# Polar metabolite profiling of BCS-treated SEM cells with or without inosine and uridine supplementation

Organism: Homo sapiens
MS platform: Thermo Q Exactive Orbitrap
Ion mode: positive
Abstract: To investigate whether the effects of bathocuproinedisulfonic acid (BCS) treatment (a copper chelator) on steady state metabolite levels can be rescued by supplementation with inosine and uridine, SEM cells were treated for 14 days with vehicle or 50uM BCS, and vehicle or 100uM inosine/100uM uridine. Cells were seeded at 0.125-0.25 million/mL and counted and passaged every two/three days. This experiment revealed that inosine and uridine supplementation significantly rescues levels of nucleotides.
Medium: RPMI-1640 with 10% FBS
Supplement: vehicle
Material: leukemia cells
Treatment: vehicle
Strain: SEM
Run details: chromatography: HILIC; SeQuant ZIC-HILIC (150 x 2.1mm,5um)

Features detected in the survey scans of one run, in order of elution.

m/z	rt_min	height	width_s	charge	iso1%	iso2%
351.009	4.45	6.6e4	5	-	-	-
730.572	4.45	6.6e4	15	-	-	-
350.985	4.47	2.3e5	25	-	-	-
144.175	4.47	1.9e5	17	-	-	-
707.539	4.47	7.9e4	17	-	-	-
126.055	4.47	7.1e4	8	-	-	-
362.973	4.47	6.8e4	13	-	-	-
85.028	4.47	6.7e4	36	-	-	-
278.086	4.47	5.3e4	10	-	-	-
158.190	4.49	2.8e5	43	-	-	-
810.055	4.49	2.1e5	29	-	-	-
810.039	4.49	1.7e5	23	-	-	-
132.107	4.49	1.3e5	26	-	-	-
564.359	4.49	1.0e5	18	-	-	-
171.076	4.49	7.2e4	6	-	-	-
533.388	4.51	7.4e4	6	-	-	-
90.219	4.51	7.1e4	22	-	-	-
116.070	4.51	5.3e4	8	-	-	-
137.071	4.51	4.9e4	8	-	-	-
414.067	4.53	1.3e5	8	-	-	-
604.354	4.53	1.2e5	15	-	-	-
200.184	4.53	9.4e4	24	-	-	-
111.055	4.53	9.4e4	20	-	-	-
155.107	4.53	7.7e4	13	-	-	-
180.175	4.53	7.3e4	16	-	-	-
181.122	4.53	7.1e4	8	-	-	-
413.951	4.55	2.8e5	23	-	-	-
142.050	4.55	1.9e5	24	-	-	-
132.096	4.55	1.6e5	14	-	-	-
414.782	4.55	1.1e5	20	-	-	-
154.050	4.55	8.8e4	17	-	-	-
290.268	4.55	8.5e4	8	-	-	-
132.065	4.55	6.6e4	11	-	-	-
138.055	4.55	6.3e4	8	-	-	-
88.021	4.55	5.9e4	7	-	-	-
103.999	4.55	4.4e4	8	-	-	-
103.039	4.57	1.3e5	58	-	-	-
380.337	4.57	9.8e4	16	-	-	-
672.910	4.57	8.3e4	9	-	-	-
133.079	4.57	7.5e4	8	-	-	-
139.075	4.57	6.9e4	22	-	-	-
418.008	4.58	4.3e5	78	-	-	-
380.963	4.58	3.2e5	56	-	-	-
381.169	4.58	8.5e4	10	-	-	-
461.208	4.58	8.4e4	11	-	-	-
305.268	4.58	8.1e4	11	-	-	-
397.981	4.60	9.2e4	21	-	-	-
459.974	4.60	8.4e4	18	-	-	-
237.163	4.60	8.0e4	25	-	-	-
157.170	4.62	1.6e5	54	-	-	-
395.994	4.62	1.6e5	9	-	-	-
167.081	4.62	1.2e5	23	-	-	-
256.227	4.62	8.5e4	25	-	-	-
121.069	4.62	6.8e4	18	-	-	-
141.123	4.62	6.8e4	30	-	-	-
89.995	4.64	3.8e5	13	-	-	-
269.211	4.64	8.4e4	23	-	-	-
132.143	4.64	8.3e4	16	-	-	-
150.104	4.64	7.3e4	7	-	-	-
203.074	4.66	1.4e5	20	-	-	-
147.092	4.66	8.1e4	16	-	-	-
350.326	4.66	7.9e4	17	-	-	-
267.084	4.66	7.9e4	14	-	-	-
86.060	4.66	7.2e4	6	-	-	-
132.107	4.68	1.6e5	23	-	-	-
179.126	4.68	7.4e4	10	-	-	-
120.044	4.68	6.9e4	21	-	-	-
299.161	4.68	6.8e4	14	-	-	-
322.294	4.68	6.8e4	12	-	-	-
150.058	4.70	1.8e5	6	-	-	-
284.294	4.70	8.7e4	14	-	-	-
752.513	4.70	7.9e4	17	-	-	-
139.125	4.70	7.2e4	10	-	-	-
90.330	4.70	6.3e4	15	-	-	-
337.329	4.70	5.9e4	7	-	-	-
202.493	4.70	5.8e4	9	-	-	-
228.232	4.70	5.8e4	8	-	-	-
240.195	4.70	5.3e4	10	-	-	-
413.968	4.72	7.7e5	82	-	-	-
241.028	4.72	1.3e5	29	-	-	-
741.478	4.72	1.1e5	11	-	-	-
103.751	4.72	8.6e4	54	-	-	-
614.482	4.72	6.2e4	6	-	-	-
133.079	4.72	5.7e4	6	-	-	-
71.085	4.72	5.2e4	7	-	-	-
413.782	4.74	6.2e5	52	-	-	-
414.222	4.74	4.8e5	26	-	-	-
118.081	4.74	1.8e5	20	-	-	-
266.088	4.74	1.5e5	32	-	-	-
315.174	4.74	1.2e5	7	-	-	-
132.061	4.74	1.1e5	13	-	-	-
537.192	4.74	7.6e4	8	-	-	-
407.000	4.74	7.5e4	7	-	-	-
72.050	4.74	7.2e4	17	-	-	-
215.066	4.76	8.5e4	22	-	-	-
171.076	4.76	7.3e4	17	-	-	-
294.116	4.76	6.4e4	10	-	-	-
415.097	4.78	6.0e5	15	-	-	-
118.052	4.78	1.3e5	30	-	-	-
414.229	4.80	6.6e5	15	-	-	-
413.773	4.80	4.4e5	8	-	-	-
814.973	4.80	2.1e5	62	-	-	-
174.128	4.80	1.0e5	22	-	-	-
150.058	4.81	8.3e5	5	-	-	-
90.108	4.81	4.0e5	48	-	-	-
535.092	4.81	3.8e5	18	-	-	-
193.090	4.81	2.1e5	35	-	-	-
71.939	4.81	1.6e5	13	-	-	-
90.218	4.81	1.5e5	24	-	-	-
444.033	4.81	1.5e5	8	-	-	-
90.547	4.81	1.4e5	26	-	-	-
398.976	4.81	1.2e5	15	-	-	-
134.108	4.81	1.0e5	20	-	-	-
392.119	4.81	9.9e4	21	-	-	-
431.093	4.81	9.8e4	10	-	-	-
530.071	4.81	8.4e4	7	-	-	-
459.974	4.81	8.2e4	6	-	-	-
340.348	4.81	7.6e4	9	-	-	-
129.104	4.83	8.0e5	8	-	-	-
413.788	4.83	3.1e5	26	-	-	-
512.414	4.83	8.2e4	10	-	-	-
138.122	4.85	1.3e5	31	-	-	-
283.038	4.85	1.0e5	26	-	-	-
186.095	4.85	1.0e5	6	-	-	-
103.955	4.85	8.4e4	10	-	-	-
138.116	4.87	7.5e5	46	-	-	-
108.044	4.87	2.2e5	32	-	-	-
301.048	4.87	2.1e5	14	-	-	-
173.128	4.87	1.5e5	31	-	-	-
672.408	4.87	1.5e5	16	2	86	-
393.287	4.87	1.3e5	24	-	-	-
242.175	4.87	1.1e5	84	-	-	-
736.431	4.87	1.1e5	25	-	-	-
256.263	4.87	1.0e5	21	-	-	-
168.065	4.87	9.6e4	28	-	-	-
287.087	4.87	9.5e4	21	-	-	-
770.565	4.87	9.2e4	17	-	-	-
188.092	4.87	9.1e4	15	-	-	-
180.146	4.87	9.0e4	16	-	-	-
362.972	4.87	8.7e4	17	-	-	-
162.076	4.89	5.4e5	16	-	-	-
529.078	4.89	2.1e5	46	-	-	-
422.337	4.89	1.8e5	168	-	-	-
184.006	4.89	1.6e5	29	-	-	-
648.379	4.89	1.6e5	16	-	-	-
164.092	4.89	1.4e5	22	-	-	-
275.076	4.89	1.3e5	13	-	-	-
474.010	4.89	1.3e5	18	-	-	-
570.457	4.89	1.3e5	89	-	-	-
564.358	4.89	1.2e5	18	-	-	-
247.088	4.89	1.1e5	78	-	-	-
780.457	4.89	1.1e5	9	-	-	-
251.046	4.89	1.1e5	143	-	-	-
347.097	4.89	1.1e5	13	-	-	-
260.076	4.89	1.1e5	28	-	-	-
124.039	4.89	1.0e5	37	-	-	-
115.075	4.89	9.6e4	15	-	-	-
87.399	4.89	8.7e4	20	-	-	-
184.060	4.89	8.6e4	8	-	-	-
367.268	4.89	7.1e4	15	-	-	-
168.011	4.91	3.7e5	51	-	-	-
219.097	4.91	3.5e5	59	-	-	-
231.097	4.91	3.0e5	29	-	-	-
132.097	4.91	2.6e5	29	-	-	-
430.001	4.91	2.2e5	37	-	-	-
606.369	4.91	1.9e5	12	-	-	-
136.039	4.91	1.4e5	28	-	-	-
91.107	4.91	1.3e5	47	-	-	-
432.279	4.91	1.2e5	55	-	-	-
368.424	4.91	1.1e5	51	-	-	-
813.682	4.91	1.1e5	60	-	-	-
738.446	4.91	1.1e5	20	-	-	-
795.607	4.91	9.9e4	53	-	-	-
216.196	4.91	9.5e4	84	-	-	-
434.311	4.91	9.0e4	9	-	-	-
123.055	4.91	8.1e4	24	-	-	-
447.346	4.91	7.9e4	6	-	-	-
132.108	4.91	7.4e4	7	-	-	-
123.092	4.93	4.4e5	15	-	-	-
118.090	4.93	2.3e5	28	-	-	-
560.046	4.93	2.3e5	13	-	-	-
119.085	4.93	2.1e5	29	-	-	-
118.083	4.93	1.6e5	10	-	-	-
84.508	4.93	1.5e5	24	-	-	-
604.353	4.93	1.5e5	18	-	-	-
650.467	4.93	1.5e5	58	-	-	-
694.420	4.93	1.4e5	23	2	108	-
125.090	4.93	1.3e5	39	-	-	-
133.099	4.93	1.3e5	29	-	-	-
650.896	4.93	1.3e5	24	-	-	-
200.176	4.93	1.2e5	12	-	-	-
584.356	4.93	1.2e5	17	-	-	-
477.950	4.93	1.1e5	43	-	-	-
151.058	4.93	1.1e5	9	-	-	-
188.128	4.93	9.8e4	31	-	-	-
716.935	4.93	9.8e4	14	-	-	-
370.331	4.93	9.8e4	9	-	-	-
154.050	4.93	9.7e4	54	-	-	-
350.156	4.93	8.2e4	17	-	-	-
745.557	4.93	7.6e4	17	-	-	-
290.240	4.93	7.2e4	12	-	-	-
84.620	4.93	6.9e4	47	-	-	-
118.091	4.95	2.6e5	14	-	-	-
246.069	4.95	2.0e5	29	-	-	-
118.092	4.95	1.2e5	15	-	-	-
403.118	4.95	1.2e5	89	-	-	-
608.385	4.95	1.0e5	16	-	-	-
419.112	4.95	1.0e5	16	-	-	-
158.190	4.95	9.6e4	9	-	-	-
621.439	4.95	9.6e4	77	-	-	-
335.105	4.95	9.6e4	18	-	-	-
160.043	4.95	8.4e4	20	-	-	-
773.586	4.95	7.9e4	29	-	-	-
351.009	4.97	2.4e5	59	-	-	-
131.081	4.97	1.7e5	29	-	-	-
628.882	4.97	1.4e5	10	-	-	-
230.248	4.97	1.2e5	36	-	-	-
766.533	4.97	1.2e5	44	-	-	-
190.071	4.97	1.0e5	45	-	-	-
560.327	4.97	1.0e5	24	-	-	-
72.050	4.97	1.0e5	15	-	-	-
194.085	4.97	1.0e5	38	-	-	-
280.162	4.97	9.8e4	10	-	-	-
567.063	4.97	8.8e4	8	-	-	-
790.557	4.97	8.7e4	13	-	-	-
461.207	4.97	8.3e4	14	-	-	-
188.055	4.97	7.5e4	7	-	-	-
180.175	4.97	6.8e4	10	-	-	-
71.939	4.99	2.3e5	44	-	-	-
834.599	4.99	1.6e5	32	-	-	-
123.080	4.99	1.1e5	78	-	-	-
166.107	4.99	1.0e5	22	-	-	-
548.504	4.99	9.9e4	68	-	-	-
368.315	4.99	9.0e4	67	-	-	-
472.275	4.99	8.6e4	8	-	-	-
113.071	4.99	8.3e4	14	-	-	-
127.061	5.01	8.1e5	20	-	-	-
414.224	5.01	1.6e5	7	-	-	-
90.547	5.01	1.5e5	16	-	-	-
112.050	5.01	1.5e5	18	-	-	-
276.088	5.01	9.2e4	10	-	-	-
350.002	5.01	8.5e4	6	-	-	-
289.072	5.03	2.5e5	22	-	-	-
156.065	5.03	1.8e5	18	-	-	-
206.066	5.03	1.6e5	32	-	-	-
476.306	5.03	1.3e5	28	-	-	-
838.628	5.03	1.2e5	75	-	-	-
502.244	5.03	1.1e5	79	-	-	-
87.399	5.03	9.8e4	17	-	-	-
277.199	5.03	9.4e4	15	-	-	-
337.329	5.03	8.3e4	29	-	-	-
211.169	5.04	1.9e5	44	-	-	-
159.092	5.04	1.4e5	27	-	-	-
577.413	5.04	1.0e5	64	-	-	-
520.333	5.04	1.0e5	35	-	-	-
719.576	5.04	1.0e5	40	-	-	-
305.268	5.04	9.5e4	79	-	-	-
87.623	5.04	8.7e4	68	-	-	-
705.582	5.04	7.8e4	15	-	-	-
796.619	5.06	2.5e5	62	-	-	-
344.227	5.06	1.6e5	77	-	-	-
718.537	5.06	8.5e4	7	-	-	-
237.164	5.06	6.8e4	9	-	-	-
140.044	5.08	3.9e5	25	-	-	-
151.057	5.08	1.4e5	6	-	-	-
144.081	5.08	1.4e5	30	-	-	-
72.050	5.08	1.2e5	51	-	-	-
720.587	5.08	1.0e5	50	-	-	-
775.638	5.08	9.8e4	60	-	-	-
798.632	5.08	9.5e4	36	-	-	-
449.969	5.08	9.4e4	14	-	-	-
204.134	5.08	8.9e4	10	-	-	-
184.060	5.08	8.5e4	8	-	-	-
218.102	5.08	7.4e4	7	-	-	-
256.227	5.08	6.9e4	9	-	-	-
182.190	5.08	6.5e4	8	-	-	-
111.055	5.08	5.7e4	12	-	-	-
146.060	5.10	1.9e5	28	-	-	-
107.065	5.10	1.7e5	24	-	-	-
337.031	5.10	1.7e5	37	-	-	-
101.071	5.10	1.5e5	24	-	-	-
155.075	5.10	1.4e5	23	-	-	-
433.330	5.10	1.3e5	39	-	-	-
348.994	5.10	1.2e5	29	-	-	-
203.062	5.10	1.2e5	89	-	-	-
294.115	5.10	1.1e5	68	-	-	-
835.603	5.10	9.6e4	30	-	-	-
383.000	5.10	9.2e4	24	-	-	-
112.087	5.10	9.2e4	21	-	-	-
380.336	5.10	8.9e4	39	-	-	-
319.020	5.10	8.3e4	15	-	-	-
290.240	5.10	8.1e4	16	-	-	-
221.113	5.12	6.7e5	5	-	-	-
413.994	5.12	6.2e5	10	-	-	-
364.989	5.12	5.7e5	67	1	19	-
137.045	5.12	3.5e5	24	-	-	-
216.086	5.12	1.7e5	30	-	-	-
215.131	5.12	1.3e5	23	-	-	-
748.615	5.12	1.0e5	43	-	-	-
274.274	5.12	9.8e4	50	-	-	-
424.363	5.12	9.3e4	28	-	-	-
815.464	5.12	7.9e4	18	-	-	-
120.044	5.12	7.9e4	21	-	-	-
224.076	5.12	7.9e4	9	-	-	-
174.112	5.12	7.3e4	8	-	-	-
111.059	5.12	6.9e4	12	-	-	-
814.686	5.12	6.9e4	10	-	-	-
157.071	5.14	2.3e5	22	-	-	-
127.073	5.14	2.1e5	21	-	-	-
192.138	5.14	2.1e5	61	-	-	-
140.082	5.14	1.0e5	20	-	-	-
445.177	5.14	9.5e4	10	-	-	-
235.081	5.14	9.4e4	10	-	-	-
156.124	5.14	8.5e4	18	-	-	-
156.066	5.16	1.8e5	32	-	-	-
414.232	5.16	1.7e5	14	-	-	-
118.065	5.16	1.7e5	38	-	-	-
270.315	5.16	1.3e5	40	-	-	-
240.152	5.16	8.9e4	23	-	-	-
340.348	5.16	8.8e4	17	-	-	-
546.031	5.16	7.3e4	9	-	-	-
95.060	5.16	6.7e4	18	-	-	-
191.143	5.16	6.4e4	8	-	-	-
658.509	5.16	6.1e4	9	-	-	-
206.100	5.18	4.2e5	27	-	-	-
186.222	5.18	2.8e5	39	-	-	-
130.061	5.18	1.4e5	55	-	-	-
173.056	5.18	1.2e5	46	-	-	-
86.060	5.18	1.2e5	69	-	-	-
269.211	5.18	1.1e5	59	-	-	-
328.109	5.18	1.1e5	105	-	-	-
172.067	5.18	1.0e5	28	-	-	-
132.081	5.18	8.9e4	15	-	-	-
138.091	5.18	7.4e4	5	-	-	-
189.074	5.20	4.9e5	24	-	-	-
281.139	5.20	1.2e5	87	-	-	-
204.134	5.20	1.1e5	12	-	-	-
322.295	5.20	9.7e4	74	-	-	-
151.057	5.20	9.6e4	6	-	-	-
410.373	5.20	9.4e4	13	-	-	-
152.047	5.20	8.4e4	32	-	-	-
198.104	5.22	1.1e5	25	-	-	-
445.382	5.22	6.3e4	9	-	-	-
210.124	5.24	2.1e5	20	-	-	-
398.010	5.24	1.2e5	65	-	-	-
447.346	5.24	1.1e5	61	-	-	-
533.388	5.24	9.9e4	73	-	-	-
837.616	5.24	7.9e4	34	-	-	-
237.163	5.24	7.9e4	13	-	-	-
144.138	5.26	1.7e5	51	-	-	-
232.154	5.26	9.2e4	47	-	-	-
259.020	5.26	8.8e4	17	-	-	-
413.960	5.26	8.8e4	7	-	-	-
260.185	5.26	7.7e4	10	-	-	-
489.361	5.26	7.5e4	10	-	-	-
413.994	5.28	6.7e5	12	-	-	-
204.087	5.28	5.6e5	62	-	-	-
203.139	5.28	5.3e5	29	-	-	-
368.264	5.28	1.1e5	77	-	-	-
815.633	5.28	1.1e5	81	1	67	-
319.081	5.28	1.0e5	32	-	-	-
283.038	5.28	8.3e4	10	-	-	-
291.252	5.28	7.7e4	9	-	-	-
256.263	5.28	7.3e4	15	-	-	-
203.175	5.29	1.2e5	21	-	-	-
353.324	5.29	1.0e5	135	-	-	-
319.065	5.29	8.6e4	21	-	-	-
267.083	5.29	8.5e4	36	-	-	-
512.415	5.31	8.5e4	37	-	-	-
448.233	5.31	8.3e4	47	-	-	-
770.603	5.31	6.1e4	13	-	-	-
702.537	5.31	5.7e4	9	-	-	-
414.034	5.33	3.2e5	14	-	-	-
380.984	5.33	1.4e5	67	-	-	-
681.482	5.33	1.1e5	89	-	-	-
248.093	5.33	8.5e4	13	-	-	-
115.075	5.33	6.6e4	8	-	-	-
134.081	5.35	1.9e5	25	-	-	-
126.055	5.35	8.6e4	32	-	-	-
362.156	5.35	7.5e4	31	-	-	-
121.062	5.35	5.2e4	8	-	-	-
113.023	5.37	8.9e4	23	-	-	-
155.107	5.37	6.8e4	22	-	-	-
160.060	5.39	1.0e5	50	-	-	-
123.055	5.39	7.8e4	27	-	-	-
356.279	5.39	5.8e4	8	-	-	-
126.101	5.39	5.6e4	12	-	-	-
130.154	5.41	8.8e4	24	-	-	-
658.509	5.41	7.1e4	34	-	-	-
288.088	5.43	1.2e5	13	-	-	-
419.113	5.43	1.0e5	22	-	-	-
445.176	5.43	9.3e4	8	-	-	-
350.305	5.43	7.6e4	16	-	-	-
129.102	5.45	5.4e5	30	-	-	-
306.098	5.45	5.1e5	19	1	14	-
144.175	5.45	1.7e5	21	-	-	-
229.154	5.45	1.2e5	28	-	-	-
235.081	5.45	7.9e4	12	-	-	-
277.199	5.45	7.7e4	28	-	-	-
393.290	5.45	6.5e4	15	-	-	-
